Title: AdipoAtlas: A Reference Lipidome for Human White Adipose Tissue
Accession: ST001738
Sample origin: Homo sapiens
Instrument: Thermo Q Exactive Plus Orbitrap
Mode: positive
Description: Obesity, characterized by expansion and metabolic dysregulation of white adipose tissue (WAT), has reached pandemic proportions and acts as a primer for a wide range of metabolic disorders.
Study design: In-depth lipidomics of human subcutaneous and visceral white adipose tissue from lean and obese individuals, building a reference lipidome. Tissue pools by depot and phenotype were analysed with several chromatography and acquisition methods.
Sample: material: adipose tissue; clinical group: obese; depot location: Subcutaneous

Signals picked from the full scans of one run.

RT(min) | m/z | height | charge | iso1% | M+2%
0.67 | 327.008 | 3.0e6 | - | - | -
0.68 | 277.201 | 2.7e7 | 1 | 17 | 4
0.68 | 247.227 | 4.5e6 | - | - | -
0.68 | 257.163 | 3.9e6 | - | - | -
0.68 | 233.175 | 3.9e6 | - | - | -
0.68 | 414.322 | 3.7e6 | - | - | -
0.68 | 235.189 | 2.8e6 | - | - | -
0.69 | 415.212 | 6.2e7 | 1 | 28 | 3
0.69 | 432.238 | 5.6e7 | - | - | -
0.69 | 286.144 | 2.7e7 | - | - | -
0.69 | 267.172 | 2.5e7 | - | - | -
0.69 | 431.385 | 2.3e7 | 1 | 14 | -
0.69 | 394.353 | 8.9e6 | - | - | -
0.69 | 299.183 | 7.7e6 | 1 | 16 | -
0.69 | 438.343 | 7.5e6 | 1 | 28 | -
0.69 | 350.327 | 6.8e6 | 1 | 23 | -
0.69 | 317.215 | 5.6e6 | - | - | -
0.69 | 301.141 | 5.6e6 | - | - | -
0.69 | 211.110 | 5.6e6 | - | - | -
0.69 | 299.121 | 4.9e6 | - | - | -
0.69 | 336.326 | 4.9e6 | 1 | 21 | -
0.69 | 163.075 | 4.3e6 | - | - | -
0.69 | 446.376 | 4.1e6 | - | - | -
0.69 | 452.322 | 4.0e6 | - | - | -
0.69 | 485.359 | 3.9e6 | - | - | -
0.69 | 211.169 | 3.9e6 | - | - | -
0.69 | 346.223 | 3.8e6 | - | - | -
0.69 | 183.102 | 3.6e6 | - | - | -
0.69 | 209.154 | 3.5e6 | - | - | -
0.69 | 437.194 | 3.3e6 | - | - | -
0.69 | 416.366 | 3.1e6 | - | - | -
0.69 | 310.311 | 3.0e6 | - | - | -
0.69 | 291.253 | 3.0e6 | - | - | -
0.69 | 211.133 | 2.9e6 | - | - | -
0.69 | 319.284 | 2.8e6 | - | - | -
0.69 | 294.228 | 3.2e7 | 1 | 15 | -
0.69 | 171.138 | 2.0e7 | 1 | 13 | -
0.69 | 399.251 | 4.2e6 | - | - | -
0.69 | 370.188 | 3.9e6 | - | - | -
0.69 | 350.290 | 3.6e6 | - | - | -
0.69 | 235.188 | 2.8e6 | - | - | -
0.70 | 394.317 | 5.9e6 | - | - | -
0.70 | 336.311 | 5.0e6 | - | - | -
0.70 | 460.269 | 4.9e6 | - | - | -
0.70 | 227.164 | 4.5e6 | - | - | -
0.70 | 422.348 | 2.8e6 | - | - | -
0.70 | 466.374 | 2.7e6 | - | - | -
0.71 | 205.080 | 1.4e8 | 1 | 11 | 5
0.71 | 207.159 | 5.0e7 | 1 | 11 | -
0.71 | 316.212 | 3.3e7 | - | - | -
0.71 | 251.185 | 7.3e6 | - | - | -
0.71 | 268.175 | 4.5e6 | - | - | -
0.71 | 308.280 | 3.9e6 | - | - | -
0.71 | 245.111 | 2.8e6 | - | - | -
0.72 | 235.181 | 6.1e8 | 1 | 15 | 1
0.72 | 224.186 | 1.6e7 | 1 | 12 | -
0.72 | 179.064 | 8.9e6 | 1 | 15 | -
0.72 | 223.118 | 6.1e6 | - | - | -
0.72 | 219.095 | 4.6e6 | - | - | -
0.72 | 229.141 | 4.6e6 | - | - | -
0.72 | 236.178 | 4.2e6 | - | - | -
0.74 | 380.337 | 7.4e6 | - | - | -
0.74 | 458.348 | 6.9e6 | - | - | -
0.74 | 240.144 | 3.2e6 | - | - | -
0.74 | 366.322 | 2.9e6 | - | - | -
0.75 | 438.379 | 1.1e7 | 1 | 25 | -
0.75 | 306.243 | 3.4e6 | - | - | -
0.75 | 510.401 | 3.0e6 | - | - | -
0.76 | 228.196 | 4.0e7 | 1 | 15 | -
0.76 | 502.374 | 1.3e7 | 1 | 25 | -
0.76 | 424.363 | 1.0e7 | 1 | 24 | -
0.76 | 482.369 | 8.1e6 | 1 | 26 | -
0.76 | 214.180 | 6.1e6 | 1 | 14 | -
0.76 | 410.348 | 5.5e6 | 1 | 19 | -
0.76 | 275.212 | 3.6e6 | 1 | 19 | -
0.76 | 396.332 | 3.5e6 | 1 | 19 | -
0.76 | 193.144 | 3.2e6 | - | - | -
0.76 | 452.395 | 2.8e6 | - | - | -
0.76 | 173.107 | 1.6e7 | 1 | 11 | -
0.76 | 312.202 | 1.1e7 | 1 | 13 | -
0.76 | 482.405 | 1.1e7 | 1 | 32 | -
0.77 | 172.072 | 1.5e7 | 1 | 9 | -
0.77 | 216.196 | 3.2e6 | - | - | -
0.78 | 468.390 | 1.0e7 | 1 | 28 | -
0.78 | 454.374 | 4.9e6 | 1 | 35 | -
0.78 | 324.290 | 3.4e6 | - | - | -
0.79 | 312.290 | 4.0e7 | 1 | 21 | 2
0.79 | 546.400 | 2.1e7 | 1 | 34 | 6
0.79 | 298.274 | 1.9e7 | 1 | 18 | -
0.79 | 526.395 | 7.4e6 | 1 | 27 | -
0.79 | 209.138 | 5.8e6 | 1 | 13 | -
0.79 | 310.274 | 5.1e6 | 1 | 20 | -
0.79 | 355.213 | 5.1e6 | - | - | -
0.79 | 330.300 | 5.0e6 | 1 | 20 | -
0.79 | 547.281 | 4.6e6 | 1 | 29 | -
0.79 | 440.359 | 3.8e6 | - | - | -
0.79 | 496.421 | 2.9e6 | - | - | -
0.80 | 526.432 | 9.8e6 | 1 | 33 | 6
0.80 | 626.499 | 3.2e6 | 1 | 41 | -
0.81 | 159.124 | 3.1e6 | - | - | -
0.81 | 243.183 | 2.8e6 | 2 | 32 | -
0.82 | 644.510 | 1.9e7 | 1 | 42 | 9
0.82 | 173.079 | 9.3e6 | - | - | -
0.82 | 512.416 | 8.9e6 | 1 | 27 | -
0.82 | 570.422 | 6.2e6 | 1 | 33 | -
0.82 | 356.228 | 6.2e6 | 1 | 16 | -
0.82 | 498.400 | 4.9e6 | 1 | 30 | -
0.82 | 484.385 | 3.4e6 | 1 | 28 | -
0.82 | 151.097 | 3.7e7 | 1 | 8 | -
0.82 | 590.427 | 1.6e7 | 1 | 33 | 6
0.82 | 168.123 | 7.3e6 | - | - | -
0.84 | 570.458 | 7.1e6 | 1 | 31 | 7
0.84 | 380.210 | 3.0e6 | 1 | 25 | 34
0.85 | 556.442 | 5.5e6 | 1 | 35 | -
0.86 | 542.427 | 3.3e6 | 1 | 40 | -
0.87 | 195.123 | 1.4e8 | 1 | 9 | 1
0.87 | 212.149 | 8.4e6 | 1 | 9 | -
0.88 | 217.105 | 2.3e7 | 1 | 9 | -
0.88 | 218.129 | 6.8e6 | 1 | 13 | -
0.88 | 240.181 | 3.5e6 | 1 | 12 | -
0.89 | 634.453 | 1.1e7 | 1 | 38 | 9
0.89 | 206.139 | 1.0e7 | 1 | 10 | -
0.89 | 614.448 | 5.2e6 | 1 | 31 | -
0.89 | 614.484 | 4.9e6 | 1 | 32 | -
0.89 | 600.469 | 4.4e6 | 1 | 33 | -
0.89 | 297.243 | 2.8e6 | - | - | -
0.89 | 279.232 | 3.6e6 | - | - | -
0.90 | 658.474 | 4.3e6 | 1 | 34 | 8
0.92 | 326.086 | 1.1e7 | 1 | 20 | 32
0.92 | 372.223 | 6.3e6 | 1 | 16 | -
0.92 | 232.108 | 5.4e6 | 1 | 15 | -
0.94 | 358.187 | 7.9e6 | 1 | 22 | -
0.94 | 348.211 | 5.6e6 | 1 | 21 | -
0.95 | 678.479 | 6.9e6 | 1 | 36 | -
0.95 | 295.227 | 3.4e6 | - | - | -
0.95 | 658.510 | 2.9e6 | 1 | 39 | 9
0.96 | 239.149 | 6.3e7 | - | - | -
0.96 | 256.176 | 2.8e7 | 1 | 11 | 1
0.98 | 261.131 | 9.9e6 | 1 | 10 | -
1.00 | 240.152 | 6.4e6 | 1 | 5 | -
1.01 | 722.505 | 4.4e6 | 1 | 41 | 9
1.01 | 416.249 | 3.9e6 | 1 | 19 | -
1.01 | 702.500 | 3.7e6 | 1 | 41 | -
1.08 | 570.548 | 1.1e7 | 1 | 39 | 7
1.09 | 759.588 | 5.5e6 | 1 | 41 | 10
1.09 | 446.304 | 3.6e6 | 2 | 52 | -
1.09 | 746.526 | 3.3e6 | 1 | 39 | 10
1.10 | 300.202 | 5.8e7 | 1 | 12 | 1
1.10 | 283.175 | 2.2e7 | 1 | 12 | 1
1.10 | 246.124 | 7.5e6 | 1 | 13 | -
1.11 | 223.097 | 4.5e6 | 1 | 14 | -
1.12 | 305.157 | 5.8e6 | 1 | 12 | -
1.14 | 790.552 | 2.7e6 | 1 | 36 | -
1.14 | 295.217 | 1.2e7 | 1 | 21 | 3
1.14 | 358.201 | 7.5e6 | 1 | 20 | 2
1.14 | 246.207 | 3.3e6 | 1 | 14 | -
1.17 | 202.180 | 6.5e7 | 1 | 0 | 1
1.17 | 806.563 | 1.5e7 | 1 | 53 | 14
1.17 | 468.317 | 4.3e6 | 2 | 52 | -
1.17 | 384.223 | 3.5e6 | 1 | 20 | -
1.18 | 203.184 | 7.8e6 | 1 | 5 | -
1.20 | 540.426 | 2.9e6 | 1 | 30 | -
1.21 | 311.185 | 5.9e6 | 1 | 17 | -
1.22 | 428.249 | 4.7e6 | - | - | -
1.23 | 167.107 | 4.7e6 | 1 | 11 | -
1.23 | 273.084 | 4.2e6 | 1 | 11 | -
1.23 | 426.306 | 3.2e6 | 2 | 43 | -
1.23 | 227.176 | 2.8e6 | 1 | 13 | -
1.26 | 269.088 | 4.7e6 | 1 | 11 | -
1.27 | 344.228 | 4.6e7 | 1 | 15 | -
1.27 | 349.183 | 2.8e6 | - | - | -
1.28 | 256.208 | 1.0e7 | 1 | 16 | -
1.28 | 472.276 | 6.1e6 | - | - | -
1.28 | 327.202 | 5.3e6 | 1 | 14 | -
1.28 | 970.726 | 2.8e6 | 1 | 64 | 24
1.31 | 244.191 | 2.9e7 | 1 | 13 | 1
1.31 | 226.180 | 2.4e7 | 1 | 13 | 1
1.31 | 942.695 | 4.0e6 | 1 | 62 | 20
1.31 | 490.330 | 3.7e6 | 2 | 45 | -
1.31 | 380.229 | 2.8e6 | 1 | 19 | -
1.40 | 448.320 | 2.8e6 | - | - | -
1.46 | 388.254 | 3.3e7 | 1 | 18 | 2
1.63 | 516.302 | 6.9e6 | 1 | 24 | 5
1.66 | 432.281 | 2.6e7 | 1 | 20 | -
1.71 | 296.171 | 6.7e6 | 1 | 11 | -
1.78 | 181.029 | 5.9e6 | 1 | 7 | -
1.78 | 295.217 | 4.4e6 | 1 | 20 | -
1.78 | 199.039 | 4.0e6 | - | - | -
1.79 | 157.975 | 1.4e7 | - | - | -
1.79 | 158.013 | 6.7e6 | - | - | -
1.79 | 175.985 | 3.4e6 | 1 | 6 | -
1.81 | 409.331 | 6.8e7 | 1 | 27 | 4
1.81 | 199.001 | 2.7e7 | - | - | -
1.81 | 200.997 | 1.0e7 | 1 | 7 | -
1.81 | 560.328 | 9.7e6 | 1 | 28 | -
1.81 | 431.313 | 3.5e6 | 1 | 28 | -
1.86 | 476.307 | 2.2e7 | 1 | 21 | 3
1.97 | 300.290 | 1.9e8 | 1 | 19 | 1
1.97 | 282.279 | 4.0e7 | 1 | 18 | -
2.00 | 298.274 | 3.3e6 | 1 | 24 | -
2.01 | 286.274 | 8.0e7 | 1 | 18 | 1
2.02 | 268.264 | 2.0e7 | 1 | 16 | 2
2.04 | 604.354 | 9.8e6 | - | - | -
2.04 | 248.222 | 9.5e6 | - | - | -
2.05 | 157.975 | 1.2e7 | - | - | -
2.06 | 274.274 | 6.8e6 | 1 | 17 | 1
2.07 | 202.180 | 4.4e7 | 1 | 12 | 1
2.07 | 175.985 | 2.8e6 | - | - | -
2.10 | 158.027 | 2.9e6 | - | - | -
2.13 | 520.333 | 2.0e7 | 1 | 24 | 4
2.23 | 288.290 | 1.1e7 | - | - | -
2.33 | 218.212 | 2.9e6 | 1 | 13 | -
2.38 | 648.381 | 9.6e6 | 1 | 32 | -
2.38 | 333.207 | 3.7e6 | - | - | -
2.40 | 564.360 | 2.4e7 | 1 | 25 | 6
2.51 | 408.296 | 3.0e6 | 1 | 20 | -
2.57 | 246.207 | 7.5e6 | 1 | 12 | -
2.61 | 188.092 | 6.2e6 | 1 | 9 | 2
2.63 | 355.220 | 1.6e7 | 2 | 35 | -
2.63 | 346.707 | 5.5e6 | 2 | 34 | -
2.64 | 608.386 | 1.9e7 | 1 | 29 | 6
2.64 | 692.407 | 9.9e6 | 1 | 32 | 7
2.67 | 264.232 | 8.9e6 | 1 | 15 | 2
2.67 | 219.175 | 8.6e6 | 1 | 17 | -
2.69 | 288.290 | 1.3e8 | 1 | 18 | 1
2.69 | 272.186 | 2.9e7 | 1 | 14 | 1
2.70 | 248.222 | 8.7e7 | 1 | 13 | 1
2.71 | 350.269 | 3.9e6 | 1 | 21 | -
2.71 | 406.203 | 3.4e6 | 1 | 24 | 5
2.72 | 278.212 | 5.7e6 | 1 | 20 | -
2.73 | 304.264 | 5.0e6 | 1 | 21 | -
2.76 | 384.363 | 3.0e6 | 1 | 24 | 5
2.86 | 334.238 | 4.2e6 | 1 | 21 | 2
2.93 | 325.171 | 7.3e6 | 1 | 21 | 2
2.98 | 157.975 | 1.3e7 | - | - | -
2.99 | 159.970 | 5.0e6 | - | - | -
3.07 | 157.975 | 1.3e7 | - | - | -
3.18 | 157.975 | 1.4e7 | - | - | -
3.19 | 157.975 | 1.4e7 | - | - | -
3.19 | 221.170 | 2.8e6 | 2 | 30 | -
3.22 | 290.248 | 4.8e6 | 1 | 19 | 2
3.23 | 157.975 | 1.4e7 | - | - | -
3.25 | 302.196 | 3.0e6 | 1 | 16 | -
3.37 | 157.975 | 1.5e7 | - | - | -
3.38 | 165.051 | 2.8e6 | - | - | -
3.46 | 157.975 | 1.6e7 | - | - | -
3.46 | 158.027 | 3.2e6 | - | - | -
3.47 | 175.985 | 4.3e6 | - | - | -
3.48 | 199.001 | 3.2e7 | - | - | -
3.48 | 199.039 | 5.4e6 | - | - | -
3.49 | 157.975 | 1.6e7 | - | - | -
3.52 | 377.233 | 5.1e6 | - | - | -
3.52 | 165.051 | 3.1e6 | - | - | -
3.53 | 181.029 | 8.5e6 | - | - | -
3.57 | 326.378 | 1.3e7 | 1 | 25 | 3
3.57 | 199.039 | 5.5e6 | - | - | -
3.57 | 335.223 | 3.4e6 | 2 | 30 | -
3.58 | 158.013 | 9.5e6 | - | - | -
3.58 | 175.985 | 4.4e6 | - | - | -
3.60 | 165.051 | 3.0e6 | - | - | -
3.62 | 199.039 | 4.6e6 | - | - | -
3.64 | 175.985 | 4.2e6 | - | - | -
3.65 | 159.970 | 6.4e6 | - | - | -
3.70 | 158.027 | 2.9e6 | - | - | -
3.70 | 175.985 | 4.2e6 | - | - | -
3.72 | 199.039 | 3.9e6 | - | - | -
3.72 | 306.291 | 3.0e6 | 1 | 18 | -
3.73 | 776.559 | 4.4e6 | 1 | 50 | -
3.75 | 752.559 | 3.7e7 | 1 | 46 | 12
3.75 | 750.543 | 2.8e7 | 1 | 48 | -
3.75 | 748.528 | 8.3e6 | 1 | 47 | -
3.75 | 778.575 | 3.3e6 | 1 | 55 | -
3.77 | 332.331 | 2.0e7 | 1 | 25 | 3
3.77 | 158.027 | 2.9e6 | - | - | -
3.80 | 724.528 | 6.1e7 | 1 | 46 | 10
3.80 | 738.543 | 4.6e6 | 1 | 41 | 12
3.81 | 722.512 | 4.8e6 | - | - | -
3.82 | 175.985 | 4.4e6 | - | - | -
3.82 | 159.970 | 6.1e6 | - | - | -
3.86 | 304.300 | 3.6e7 | 1 | 21 | 2
3.86 | 158.013 | 5.8e6 | - | - | -
3.89 | 181.029 | 5.4e6 | - | - | -
3.89 | 768.554 | 1.5e7 | 1 | 47 | 12
3.89 | 766.538 | 3.8e6 | - | - | -
3.91 | 159.970 | 6.2e6 | - | - | -
3.92 | 728.559 | 9.7e6 | 1 | 48 | -
3.92 | 181.029 | 5.6e6 | - | - | -
3.92 | 399.246 | 5.5e6 | 2 | 42 | -
3.92 | 199.039 | 3.8e6 | - | - | -
3.92 | 165.051 | 2.8e6 | - | - | -
3.93 | 175.985 | 4.0e6 | - | - | -
3.94 | 726.545 | 5.9e6 | 1 | 57 | -
3.95 | 740.523 | 4.7e6 | 1 | 45 | -
3.96 | 730.576 | 5.2e6 | 1 | 50 | 12
3.96 | 357.236 | 4.6e6 | 2 | 34 | -
3.96 | 368.425 | 3.8e6 | 1 | 27 | 5
3.98 | 702.544 | 1.4e7 | 1 | 44 | -
3.98 | 700.528 | 1.3e7 | 1 | 43 | -
3.98 | 181.029 | 5.7e6 | - | - | -
4.00 | 157.975 | 1.7e7 | - | - | -
4.00 | 159.970 | 6.3e6 | - | - | -
4.00 | 175.985 | 4.4e6 | - | - | -
4.02 | 181.029 | 6.9e6 | - | - | -
4.02 | 199.039 | 4.6e6 | - | - | -
4.02 | 165.051 | 3.4e6 | - | - | -
4.02 | 742.539 | 3.2e6 | 1 | 53 | -
4.03 | 744.554 | 1.2e7 | 1 | 43 | -
4.03 | 746.570 | 7.1e6 | 1 | 44 | 12
4.03 | 209.201 | 3.4e6 | 1 | 13 | -
4.05 | 157.975 | 1.6e7 | - | - | -
4.07 | 158.027 | 3.0e6 | - | - | -
4.08 | 298.347 | 1.6e8 | 1 | 20 | 2
4.08 | 157.975 | 1.8e7 | - | - | -
4.10 | 716.523 | 4.7e6 | 1 | 43 | -
4.11 | 718.539 | 9.1e6 | 1 | 41 | 9
4.12 | 181.029 | 8.4e6 | - | - | -
4.14 | 175.985 | 5.2e6 | - | - | -
4.14 | 304.300 | 8.6e6 | 1 | 22 | 3
4.14 | 336.290 | 3.2e6 | 1 | 23 | 3
4.15 | 158.027 | 3.4e6 | - | - | -
4.17 | 284.331 | 6.3e6 | 1 | 20 | 1
4.22 | 181.029 | 9.1e6 | - | - | -
4.26 | 157.975 | 1.9e7 | - | - | -
4.28 | 181.029 | 1.1e7 | - | - | -
4.33 | 183.062 | 3.6e6 | - | - | -
4.34 | 158.013 | 1.3e7 | - | - | -
4.35 | 314.342 | 4.7e6 | 1 | 22 | 3
4.36 | 198.185 | 5.6e6 | - | - | -
4.38 | 421.260 | 6.2e6 | 2 | 42 | -
4.39 | 400.379 | 2.8e6 | 1 | 26 | -
4.40 | 379.249 | 5.2e6 | 2 | 36 | -
4.40 | 165.051 | 4.4e6 | - | - | -
4.45 | 157.975 | 2.0e7 | - | - | -
4.45 | 175.985 | 5.2e6 | - | - | -
4.53 | 200.997 | 1.5e7 | 1 | 7 | -
4.54 | 157.975 | 1.9e7 | - | - | -
4.55 | 430.389 | 2.7e6 | 1 | 24 | 5
4.56 | 175.985 | 5.4e6 | - | - | -
4.58 | 158.013 | 1.5e7 | - | - | -
4.59 | 157.975 | 2.0e7 | - | - | -
4.59 | 159.970 | 8.4e6 | - | - | -
4.63 | 402.358 | 3.3e6 | 1 | 24 | 3
4.64 | 157.975 | 2.0e7 | 1 | 5 | -
4.65 | 165.051 | 5.1e6 | 1 | 14 | -
4.68 | 158.973 | 3.5e6 | 1 | 5 | -
4.70 | 165.051 | 5.1e6 | - | - | -
4.74 | 175.985 | 5.4e6 | 1 | 5 | -
4.79 | 158.027 | 3.6e6 | - | - | -
4.83 | 401.262 | 4.0e6 | 2 | 41 | -
4.85 | 157.975 | 2.0e7 | - | - | -
4.85 | 175.985 | 5.5e6 | - | - | -
4.85 | 176.023 | 3.1e6 | - | - | -
4.86 | 159.970 | 7.9e6 | - | - | -
4.87 | 158.027 | 3.3e6 | - | - | -
4.90 | 199.001 | 4.0e7 | - | - | -
4.90 | 199.039 | 8.6e6 | 1 | 7 | 1
4.90 | 199.999 | 4.9e6 | - | - | -
4.90 | 443.273 | 4.9e6 | 2 | 45 | -
4.90 | 183.062 | 4.2e6 | - | - | -
4.90 | 361.245 | 3.5e6 | 1 | 18 | -
4.95 | 157.975 | 2.0e7 | - | - | -
4.99 | 158.027 | 2.9e6 | - | - | -
5.00 | 170.191 | 4.8e6 | 1 | 12 | -
5.01 | 183.062 | 3.9e6 | - | - | -
5.07 | 181.029 | 1.4e7 | - | - | -
5.07 | 165.051 | 5.1e6 | - | - | -
5.07 | 183.062 | 4.0e6 | - | - | -
5.11 | 157.975 | 1.8e7 | - | - | -
5.11 | 175.985 | 4.8e6 | - | - | -
5.12 | 158.027 | 3.4e6 | - | - | -
5.14 | 211.013 | 3.4e6 | - | - | -
5.15 | 157.975 | 1.6e7 | - | - | -
5.26 | 423.275 | 2.8e6 | 2 | 38 | -
5.27 | 158.027 | 3.3e6 | - | - | -
5.28 | 158.013 | 1.5e7 | - | - | -
5.30 | 175.985 | 4.6e6 | - | - | -
5.34 | 165.051 | 4.2e6 | - | - | -
5.34 | 465.286 | 3.2e6 | 2 | 42 | -
5.36 | 158.027 | 3.1e6 | - | - | -
5.41 | 165.051 | 4.5e6 | - | - | -
5.41 | 183.062 | 3.6e6 | - | - | -
5.43 | 175.985 | 4.3e6 | - | - | -
5.47 | 175.985 | 4.4e6 | - | - | -
5.49 | 158.027 | 3.4e6 | 1 | 8 | -
5.51 | 178.134 | 4.3e6 | 1 | 10 | 3
5.52 | 247.144 | 4.5e6 | 1 | 14 | -
5.53 | 175.985 | 4.3e6 | - | - | -
5.56 | 158.013 | 1.5e7 | - | - | -
5.60 | 158.013 | 1.2e7 | - | - | -
5.62 | 181.029 | 1.1e7 | - | - | -
5.62 | 438.298 | 3.9e6 | 1 | 23 | -
5.67 | 157.975 | 1.5e7 | - | - | -
5.68 | 216.086 | 3.0e6 | - | - | -
5.69 | 158.013 | 1.2e7 | - | - | -
5.71 | 371.327 | 4.8e6 | 1 | 21 | 2
5.79 | 502.293 | 4.8e6 | 1 | 26 | 4
5.79 | 165.051 | 4.3e6 | - | - | -
5.79 | 183.062 | 3.3e6 | - | - | -
5.85 | 265.204 | 2.1e7 | 2 | 33 | -
5.85 | 529.401 | 4.8e6 | 1 | 36 | 5
